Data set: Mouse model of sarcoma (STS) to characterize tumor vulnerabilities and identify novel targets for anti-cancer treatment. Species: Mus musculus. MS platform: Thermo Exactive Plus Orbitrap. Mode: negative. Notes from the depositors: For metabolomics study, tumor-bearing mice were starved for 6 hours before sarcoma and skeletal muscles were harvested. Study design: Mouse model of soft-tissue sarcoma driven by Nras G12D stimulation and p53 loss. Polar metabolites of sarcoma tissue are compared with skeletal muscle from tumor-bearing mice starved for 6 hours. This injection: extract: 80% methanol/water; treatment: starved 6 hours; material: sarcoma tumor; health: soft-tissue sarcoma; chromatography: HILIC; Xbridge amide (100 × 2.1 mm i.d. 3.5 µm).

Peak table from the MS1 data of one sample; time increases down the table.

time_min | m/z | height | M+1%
8.97 | 964.773 | 7.6e4 | -
8.97 | 814.813 | 7.0e4 | -
8.97 | 789.794 | 6.5e4 | -
8.97 | 854.252 | 6.1e4 | -
8.97 | 691.815 | 6.0e4 | -
8.97 | 496.870 | 5.0e4 | -
8.97 | 708.779 | 4.9e4 | -
8.97 | 610.861 | 4.8e4 | -
8.97 | 846.761 | 4.3e4 | -
8.97 | 862.764 | 4.1e4 | -
8.97 | 137.227 | 3.9e4 | -
8.97 | 901.752 | 2.6e4 | -
8.97 | 534.904 | 2.5e4 | -
8.99 | 704.842 | 2.7e5 | 10
8.99 | 608.861 | 2.6e5 | -
8.99 | 932.757 | 2.3e5 | 80
8.99 | 624.813 | 2.1e5 | -
8.99 | 411.913 | 1.9e5 | -
8.99 | 805.758 | 1.8e5 | -
8.99 | 728.882 | 1.8e5 | -
8.99 | 938.735 | 1.7e5 | -
8.99 | 737.303 | 1.6e5 | 56
8.99 | 940.740 | 1.5e5 | -
8.99 | 960.782 | 1.4e5 | -
8.99 | 863.802 | 1.3e5 | 67
8.99 | 990.801 | 1.2e5 | 73
8.99 | 722.790 | 1.1e5 | -
8.99 | 687.317 | 1.1e5 | -
8.99 | 828.818 | 1.0e5 | -
8.99 | 953.228 | 1.0e5 | 162
8.99 | 730.880 | 1.0e5 | -
8.99 | 900.797 | 9.7e4 | -
8.99 | 911.791 | 8.9e4 | 62
8.99 | 868.755 | 8.7e4 | -
8.99 | 982.249 | 8.7e4 | -
8.99 | 724.788 | 8.6e4 | -
8.99 | 830.816 | 8.4e4 | -
8.99 | 913.291 | 8.4e4 | 146
8.99 | 924.836 | 7.8e4 | -
8.99 | 822.764 | 7.6e4 | -
8.99 | 905.234 | 7.3e4 | 128
8.99 | 820.768 | 6.8e4 | -
8.99 | 920.737 | 6.3e4 | -
8.99 | 942.315 | 6.0e4 | -
8.99 | 828.858 | 5.7e4 | -
8.99 | 779.784 | 5.3e4 | -
8.99 | 637.824 | 5.3e4 | -
8.99 | 658.792 | 5.1e4 | -
8.99 | 912.750 | 5.0e4 | -
8.99 | 911.749 | 2.4e4 | -
9.01 | 885.773 | 3.4e5 | -
9.01 | 630.905 | 3.3e5 | 18
9.01 | 589.838 | 3.3e5 | -
9.01 | 787.796 | 3.1e5 | -
9.01 | 632.863 | 3.1e5 | 19
9.01 | 689.818 | 2.9e5 | -
9.01 | 983.749 | 2.8e5 | -
9.01 | 834.779 | 2.6e5 | 83
9.01 | 854.748 | 2.5e5 | -
9.01 | 944.812 | 2.4e5 | 25
9.01 | 730.841 | 2.3e5 | -
9.01 | 833.780 | 2.0e5 | 57
9.01 | 952.726 | 1.9e5 | 86
9.01 | 853.750 | 1.7e5 | -
9.01 | 591.837 | 1.7e5 | -
9.01 | 902.737 | 1.5e5 | -
9.01 | 884.270 | 1.3e5 | 50
9.01 | 786.292 | 1.2e5 | -
9.01 | 826.860 | 1.2e5 | -
9.01 | 785.294 | 1.0e5 | -
9.01 | 862.803 | 1.0e5 | -
9.01 | 856.744 | 9.9e4 | -
9.01 | 765.786 | 9.7e4 | -
9.01 | 714.798 | 9.5e4 | -
9.01 | 772.774 | 9.1e4 | -
9.01 | 665.808 | 8.5e4 | -
9.01 | 674.798 | 8.4e4 | -
9.01 | 112.732 | 8.2e4 | -
9.01 | 396.980 | 8.2e4 | -
9.01 | 732.840 | 8.2e4 | -
9.01 | 968.728 | 8.1e4 | -
9.01 | 883.272 | 7.6e4 | -
9.01 | 494.957 | 6.9e4 | -
9.01 | 864.304 | 6.1e4 | 146
9.01 | 926.795 | 6.0e4 | -
9.01 | 682.847 | 5.6e4 | -
9.01 | 366.961 | 5.4e4 | -
9.01 | 918.746 | 5.2e4 | -
9.01 | 109.197 | 3.6e4 | -
9.01 | 803.777 | 2.3e4 | -
9.03 | 788.792 | 3.4e5 | -
9.03 | 903.735 | 2.6e5 | -
9.03 | 240.952 | 2.4e5 | -
9.03 | 961.781 | 2.3e5 | 55
9.03 | 802.819 | 1.4e5 | -
9.03 | 835.281 | 1.3e5 | 59
9.03 | 931.758 | 1.2e5 | 73
9.03 | 258.964 | 1.1e5 | -
9.03 | 951.729 | 1.1e5 | -
9.03 | 813.775 | 9.7e4 | 62
9.03 | 510.934 | 8.8e4 | -
9.03 | 981.250 | 8.2e4 | -
9.03 | 841.764 | 7.8e4 | -
9.03 | 966.732 | 7.3e4 | -
9.03 | 863.763 | 6.4e4 | 43
9.03 | 108.975 | 6.1e4 | -
9.03 | 702.846 | 5.7e4 | -
9.03 | 871.749 | 5.4e4 | -
9.03 | 494.871 | 5.0e4 | -
9.03 | 852.770 | 4.9e4 | -
9.03 | 928.794 | 4.8e4 | -
9.03 | 398.893 | 4.8e4 | -
9.05 | 715.797 | 1.2e5 | 46
9.05 | 607.867 | 1.1e5 | -
9.05 | 313.936 | 8.8e4 | -
9.05 | 807.756 | 8.7e4 | -
9.05 | 352.927 | 7.7e4 | -
9.05 | 902.796 | 6.4e4 | -
9.05 | 763.788 | 6.4e4 | -
9.05 | 156.973 | 5.7e4 | -
9.05 | 972.697 | 5.3e4 | -
9.05 | 667.806 | 5.2e4 | -
9.05 | 860.724 | 5.0e4 | -
9.05 | 692.811 | 4.5e4 | -
9.05 | 708.281 | 4.1e4 | -
9.05 | 961.282 | 4.1e4 | -
9.07 | 552.875 | 2.6e5 | -
9.07 | 744.782 | 2.2e5 | -
9.07 | 804.759 | 1.3e5 | -
9.07 | 904.238 | 1.0e5 | -
9.07 | 858.725 | 7.0e4 | -
9.07 | 586.865 | 6.9e4 | -
9.07 | 844.757 | 6.5e4 | -
9.07 | 554.876 | 6.4e4 | -
9.07 | 845.762 | 6.1e4 | -
9.07 | 770.817 | 5.9e4 | -
9.07 | 202.939 | 5.8e4 | -
9.07 | 906.232 | 5.8e4 | -
9.07 | 608.911 | 5.8e4 | -
9.07 | 870.751 | 5.7e4 | -
9.07 | 868.794 | 5.6e4 | -
9.07 | 888.763 | 5.2e4 | -
9.07 | 157.120 | 2.6e4 | -
9.07 | 756.275 | 2.4e4 | -
9.07 | 113.000 | 1.9e4 | -
9.08 | 855.746 | 1.8e5 | -
9.08 | 454.900 | 1.7e5 | -
9.08 | 756.770 | 1.4e5 | 58
9.08 | 450.896 | 1.0e5 | -
9.08 | 855.249 | 8.7e4 | 56
9.08 | 806.259 | 8.4e4 | 154
9.08 | 157.017 | 7.2e4 | -
9.08 | 942.735 | 6.6e4 | -
9.08 | 954.225 | 6.5e4 | -
9.08 | 466.874 | 6.4e4 | -
9.08 | 944.734 | 4.1e4 | -
9.10 | 840.760 | 2.9e5 | -
9.10 | 650.854 | 2.4e5 | 20
9.10 | 528.831 | 1.2e5 | -
9.10 | 196.945 | 5.1e4 | -
9.10 | 254.958 | 4.8e4 | -
9.10 | 132.946 | 3.6e4 | -
9.10 | 146.025 | 3.4e4 | -
9.12 | 742.781 | 3.5e5 | 19
9.12 | 256.947 | 1.8e5 | -
9.12 | 922.703 | 1.3e5 | 46
9.12 | 672.797 | 1.3e5 | -
9.12 | 574.819 | 1.3e5 | -
9.12 | 707.782 | 1.2e5 | -
9.12 | 788.766 | 1.2e5 | -
9.12 | 492.873 | 1.1e5 | -
9.12 | 137.996 | 8.6e4 | -
9.12 | 157.008 | 7.8e4 | -
9.12 | 666.807 | 7.5e4 | -
9.12 | 746.778 | 6.9e4 | -
9.12 | 524.844 | 6.5e4 | -
9.12 | 453.906 | 5.9e4 | -
9.12 | 485.949 | 4.4e4 | -
9.12 | 973.691 | 3.7e4 | -
9.12 | 527.837 | 3.3e4 | -
9.12 | 735.767 | 2.1e4 | -
9.14 | 824.727 | 1.8e5 | 30
9.14 | 299.003 | 9.3e4 | -
9.14 | 564.791 | 7.2e4 | -
9.14 | 657.792 | 7.0e4 | -
9.14 | 550.819 | 6.8e4 | -
9.14 | 566.849 | 6.1e4 | -
9.14 | 648.800 | 6.1e4 | -
9.14 | 576.818 | 6.0e4 | -
9.14 | 356.923 | 5.9e4 | -
9.14 | 396.894 | 4.6e4 | -
9.14 | 380.863 | 4.6e4 | -
9.14 | 488.887 | 4.5e4 | -
9.14 | 494.835 | 4.5e4 | -
9.14 | 227.202 | 4.1e4 | -
9.14 | 258.945 | 3.8e4 | -
9.14 | 566.789 | 3.5e4 | -
9.14 | 482.973 | 3.2e4 | -
9.14 | 126.056 | 3.2e4 | -
9.14 | 103.040 | 3.1e4 | -
